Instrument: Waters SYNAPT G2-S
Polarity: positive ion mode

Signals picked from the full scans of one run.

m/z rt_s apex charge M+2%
525.2862 42 3.1e2 - -
962.4132 42 2.9e2 - -
225.1816 42 2.9e2 - -
154.1166 43 1.4e3 - -
130.0079 43 6.1e2 - -
113.0708 43 5.7e2 - -
217.1201 43 5.5e2 - -
205.1445 43 5.5e2 - -
139.0867 43 5.3e2 - -
210.1710 43 4.9e2 - -
207.1594 43 4.6e2 - -
191.0899 43 3.6e2 - -
168.1493 44 7.1e2 - -
183.1604 44 6.5e2 - -
136.0752 44 3.8e2 - -
84.0808 44 3.6e2 - -
350.8911 44 3.6e2 - -
341.1949 44 3.5e2 - -
119.0897 44 3.5e2 - -
234.1319 44 3.3e2 - -
149.1320 44 3.3e2 - -
197.1389 44 3.2e2 - -
222.1703 46 6.5e2 - -
207.1229 46 4.7e2 - -
155.1545 46 4.0e2 - -
301.1410 46 3.6e2 - -
156.1487 47 7.4e2 - -
157.1071 47 6.4e2 - -
203.1043 47 6.3e2 - -
113.0913 47 5.7e2 - -
85.0764 47 5.5e2 - -
152.0813 47 5.4e2 - -
231.1345 47 5.3e2 - -
249.1829 47 5.1e2 - -
337.2332 47 4.8e2 - -
282.2777 47 3.7e2 - -
125.9865 47 3.5e2 - -
441.3252 47 3.0e2 - -
164.0817 48 5.2e2 - -
95.0854 48 4.0e2 - -
235.1334 48 3.7e2 - -
277.1765 48 3.6e2 - -
156.9736 48 3.6e2 - -
829.6659 48 3.6e2 - -
121.1010 48 3.4e2 - -
142.1342 48 3.0e2 - -
141.9833 50 4.2e2 - -
638.6109 51 3.9e2 - -
114.0914 51 3.7e2 - -
